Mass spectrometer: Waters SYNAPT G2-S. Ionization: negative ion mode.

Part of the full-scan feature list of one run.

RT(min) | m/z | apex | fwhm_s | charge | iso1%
4.84 | 301.147 | 6.5e2 | 4 | - | -
4.84 | 332.060 | 4.2e2 | 5 | - | -
4.84 | 461.110 | 4.1e2 | 6 | - | -
4.84 | 525.271 | 3.9e2 | 14 | - | -
4.84 | 582.290 | 3.7e2 | 7 | - | -
4.84 | 352.021 | 3.3e2 | 23 | - | -
4.84 | 625.297 | 2.9e2 | 7 | - | -
4.84 | 507.149 | 2.6e2 | 7 | - | -
4.86 | 457.142 | 2.7e3 | 5 | 1 | 23
4.86 | 433.208 | 2.0e3 | 5 | 1 | 38
4.86 | 439.161 | 1.3e3 | 5 | 1 | 37
4.86 | 409.163 | 1.2e3 | 4 | - | -
4.86 | 210.077 | 1.1e3 | 5 | - | -
4.86 | 411.167 | 1.1e3 | 4 | - | -
4.86 | 242.139 | 9.2e2 | 5 | - | -
4.86 | 509.161 | 7.4e2 | 5 | - | -
4.86 | 101.024 | 6.7e2 | 5 | - | -
4.86 | 119.035 | 6.0e2 | 5 | - | -
4.86 | 113.024 | 5.9e2 | 6 | - | -
4.86 | 393.158 | 5.8e2 | 6 | - | -
4.86 | 786.338 | 5.5e2 | 5 | - | -
4.86 | 660.252 | 5.1e2 | 3 | - | -
4.86 | 463.155 | 3.9e2 | 4 | - | -
4.86 | 479.201 | 3.8e2 | 4 | - | -
4.86 | 193.123 | 3.6e2 | 4 | - | -
4.86 | 474.109 | 3.4e2 | 4 | - | -
4.86 | 161.046 | 3.4e2 | 5 | - | -
4.86 | 445.007 | 3.1e2 | 12 | - | -
4.86 | 419.191 | 2.9e2 | 11 | - | -
4.88 | 395.168 | 1.3e3 | 5 | 1 | 26
4.88 | 323.162 | 8.7e2 | 5 | - | -
4.88 | 179.056 | 8.5e2 | 5 | - | -
4.88 | 503.148 | 7.9e2 | 5 | - | -
4.88 | 391.195 | 7.7e2 | 6 | - | -
4.88 | 473.112 | 6.3e2 | 7 | - | -
4.88 | 198.113 | 5.8e2 | 6 | - | -
4.88 | 493.171 | 3.9e2 | 4 | - | -
4.88 | 386.998 | 3.8e2 | 6 | - | -
4.88 | 509.152 | 3.5e2 | 10 | - | -
4.88 | 431.144 | 3.2e2 | 6 | - | -
4.88 | 471.163 | 2.9e2 | 6 | - | -
4.88 | 239.129 | 2.7e2 | 9 | - | -
4.90 | 219.138 | 8.2e2 | 5 | - | -
4.90 | 260.096 | 7.6e2 | 9 | - | -
4.90 | 493.148 | 4.4e2 | 4 | - | -
4.90 | 341.123 | 3.7e2 | 6 | - | -
4.90 | 207.012 | 3.4e2 | 23 | - | -
4.90 | 248.990 | 2.6e2 | 17 | - | -
4.91 | 405.212 | 4.8e2 | 9 | - | -
4.91 | 459.094 | 4.7e2 | 8 | - | -
4.91 | 403.159 | 4.4e2 | 5 | - | -
4.91 | 266.140 | 4.4e2 | 7 | - | -
4.91 | 472.165 | 4.0e2 | 7 | - | -
4.91 | 351.003 | 3.0e2 | 13 | - | -
4.91 | 372.148 | 2.9e2 | 4 | - | -
4.91 | 289.163 | 2.6e2 | 15 | - | -
4.93 | 240.124 | 3.9e3 | 6 | 1 | 17
4.93 | 273.171 | 2.4e3 | 5 | - | -
4.93 | 444.189 | 1.5e3 | 5 | - | -
4.93 | 204.067 | 7.7e2 | 6 | - | -
4.93 | 247.061 | 4.1e2 | 7 | - | -
4.93 | 341.160 | 3.0e2 | 4 | - | -
4.93 | 445.206 | 2.9e2 | 15 | - | -
4.95 | 243.124 | 3.6e3 | 6 | 1 | 10
4.95 | 361.150 | 3.2e3 | 5 | - | -
4.95 | 429.213 | 1.3e3 | 7 | 1 | 20
4.95 | 265.107 | 1.0e3 | 5 | - | -
4.95 | 283.049 | 9.9e2 | 5 | - | -
4.95 | 288.127 | 7.6e2 | 5 | - | -
4.95 | 289.167 | 5.6e2 | 4 | - | -
4.95 | 371.133 | 5.3e2 | 6 | - | -
4.95 | 179.070 | 4.2e2 | 6 | - | -
4.95 | 447.224 | 3.9e2 | 5 | - | -
4.95 | 123.045 | 3.8e2 | 6 | - | -
4.95 | 431.189 | 3.2e2 | 14 | - | -
4.95 | 320.935 | 2.7e2 | 18 | - | -
4.98 | 221.079 | 4.4e3 | 5 | 1 | 13
4.98 | 199.098 | 3.3e3 | 6 | 1 | 13
4.98 | 223.061 | 2.9e3 | 5 | 1 | 9
4.98 | 381.014 | 1.4e3 | 50 | - | -
4.98 | 391.104 | 1.1e3 | 7 | - | -
4.98 | 417.213 | 8.6e2 | 8 | - | -
4.98 | 203.068 | 8.2e2 | 5 | - | -
4.98 | 245.043 | 6.8e2 | 6 | - | -
4.98 | 221.118 | 5.7e2 | 8 | - | -
4.98 | 385.151 | 5.5e2 | 8 | - | -
4.98 | 237.054 | 4.3e2 | 9 | - | -
4.98 | 137.097 | 4.2e2 | 10 | - | -
4.98 | 259.028 | 4.1e2 | 20 | - | -
4.98 | 289.067 | 4.0e2 | 4 | - | -
4.98 | 135.081 | 3.5e2 | 5 | - | -
4.98 | 437.148 | 2.7e2 | 5 | - | -
4.98 | 369.155 | 2.6e2 | 7 | - | -
4.99 | 268.155 | 3.1e3 | 5 | 1 | 16
4.99 | 385.186 | 2.6e3 | 6 | 1 | 31
4.99 | 515.086 | 1.5e3 | 17 | 1 | 25
4.99 | 381.227 | 9.6e2 | 5 | - | -
4.99 | 455.189 | 6.0e2 | 4 | - | -
4.99 | 439.188 | 4.1e2 | 4 | - | -
4.99 | 435.224 | 4.0e2 | 13 | - | -
4.99 | 759.251 | 3.6e2 | 7 | - | -
4.99 | 246.077 | 3.5e2 | 5 | - | -
4.99 | 453.076 | 3.4e2 | 6 | - | -
4.99 | 376.141 | 3.2e2 | 18 | - | -
4.99 | 647.243 | 3.2e2 | 6 | - | -
4.99 | 248.989 | 3.0e2 | 18 | - | -
5.01 | 215.108 | 2.8e3 | 6 | 1 | 18
5.01 | 327.084 | 1.4e3 | 4 | 1 | 21
5.01 | 269.139 | 5.5e2 | 8 | - | -
5.01 | 251.128 | 3.9e2 | 5 | - | -
5.03 | 409.148 | 1.6e3 | 5 | 1 | 21
5.03 | 227.108 | 1.5e3 | 5 | - | -
5.03 | 245.118 | 1.4e3 | 5 | - | -
5.03 | 220.098 | 3.4e2 | 6 | - | -
5.03 | 315.181 | 3.3e2 | 9 | - | -
5.03 | 857.178 | 3.2e2 | 30 | - | -
5.03 | 527.047 | 3.0e2 | 23 | - | -
5.04 | 284.150 | 2.7e3 | 4 | 1 | 14
5.04 | 457.076 | 1.2e3 | 8 | 1 | 28
5.04 | 286.166 | 7.6e2 | 11 | - | -
5.04 | 331.116 | 6.6e2 | 5 | - | -
5.04 | 393.159 | 6.4e2 | 11 | - | -
5.04 | 359.171 | 4.8e2 | 10 | - | -
5.04 | 347.187 | 4.3e2 | 6 | - | -
5.04 | 276.088 | 3.3e2 | 5 | - | -
5.04 | 332.117 | 3.2e2 | 10 | - | -
5.04 | 425.125 | 2.9e2 | 5 | - | -
5.04 | 369.121 | 2.8e2 | 9 | - | -
5.06 | 256.155 | 4.9e3 | 5 | 1 | 17
5.06 | 353.034 | 2.4e3 | 26 | - | -
5.06 | 474.087 | 1.4e3 | 6 | - | -
5.06 | 323.136 | 1.3e3 | 6 | - | -
5.06 | 457.079 | 1.2e3 | 11 | 1 | 26
5.06 | 197.082 | 1.1e3 | 5 | - | -
5.06 | 483.105 | 1.0e3 | 6 | 1 | 29
5.06 | 607.134 | 6.7e2 | 29 | 1 | 36
5.06 | 219.064 | 6.0e2 | 4 | - | -
5.06 | 285.134 | 5.7e2 | 5 | - | -
5.06 | 525.271 | 4.9e2 | 5 | - | -
5.06 | 366.021 | 3.7e2 | 6 | - | -
5.06 | 382.017 | 3.5e2 | 20 | - | -
5.06 | 257.139 | 3.1e2 | 6 | - | -
5.06 | 525.064 | 2.8e2 | 6 | - | -
5.06 | 429.208 | 2.6e2 | 6 | - | -
5.08 | 387.112 | 1.2e3 | 6 | - | -
5.08 | 373.096 | 7.2e2 | 4 | - | -
5.08 | 324.143 | 6.6e2 | 7 | - | -
5.08 | 391.194 | 5.4e2 | 10 | - | -
5.08 | 236.092 | 5.0e2 | 15 | - | -
5.08 | 401.181 | 2.8e2 | 14 | - | -
5.10 | 320.153 | 9.6e2 | 14 | - | -
5.10 | 288.181 | 9.1e2 | 5 | - | -
5.10 | 334.130 | 7.9e2 | 10 | - | -
5.10 | 347.208 | 7.1e2 | 4 | - | -
5.10 | 427.197 | 6.5e2 | 7 | - | -
5.10 | 355.138 | 4.2e2 | 5 | - | -
5.10 | 425.147 | 3.8e2 | 12 | - | -
5.10 | 207.012 | 3.8e2 | 20 | - | -
5.10 | 695.182 | 3.6e2 | 8 | 1 | 55
5.10 | 375.014 | 3.5e2 | 22 | - | -
5.10 | 337.041 | 2.7e2 | 14 | - | -
5.11 | 553.194 | 5.6e2 | 6 | - | -
5.11 | 354.036 | 5.5e2 | 21 | - | -
5.11 | 521.133 | 5.3e2 | 8 | - | -
5.11 | 225.113 | 4.9e2 | 6 | - | -
5.11 | 229.061 | 4.1e2 | 5 | - | -
5.11 | 607.127 | 3.7e2 | 29 | - | -
5.11 | 447.132 | 2.9e2 | 8 | - | -
5.11 | 116.036 | 2.6e2 | 13 | - | -
5.13 | 787.263 | 7.3e2 | 7 | 1 | 52
5.13 | 201.113 | 6.2e2 | 6 | - | -
5.13 | 461.074 | 6.0e2 | 9 | - | -
5.13 | 289.165 | 5.2e2 | 7 | - | -
5.13 | 306.136 | 4.6e2 | 8 | - | -
5.13 | 439.161 | 3.9e2 | 6 | - | -
5.13 | 279.081 | 3.8e2 | 5 | - | -
5.16 | 429.176 | 3.4e2 | 11 | - | -
5.16 | 417.209 | 2.9e2 | 10 | - | -
5.16 | 467.132 | 2.8e2 | 5 | - | -
5.18 | 379.143 | 3.0e3 | 10 | 1 | 18
5.18 | 451.159 | 2.3e3 | 7 | 1 | 21
5.18 | 361.187 | 1.3e3 | 6 | 1 | 15
5.18 | 193.035 | 1.2e3 | 11 | - | -
5.18 | 271.117 | 6.3e2 | 5 | - | -
5.18 | 767.352 | 6.0e2 | 5 | - | -
5.18 | 513.130 | 3.9e2 | 8 | - | -
5.18 | 357.155 | 3.6e2 | 8 | - | -
5.18 | 375.167 | 3.4e2 | 23 | - | -
5.18 | 243.161 | 3.0e2 | 6 | - | -
5.19 | 199.097 | 1.8e3 | 7 | 1 | 10
5.19 | 448.220 | 1.7e3 | 6 | - | -
5.19 | 221.080 | 9.8e2 | 9 | - | -
5.19 | 240.124 | 7.1e2 | 6 | - | -
5.19 | 271.167 | 4.3e2 | 5 | - | -
5.19 | 329.029 | 3.5e2 | 15 | - | -
5.19 | 191.110 | 3.1e2 | 11 | - | -
5.19 | 519.145 | 3.1e2 | 12 | - | -
5.19 | 457.164 | 3.0e2 | 18 | - | -
5.19 | 295.156 | 2.9e2 | 5 | - | -
5.19 | 411.202 | 2.7e2 | 11 | - | -
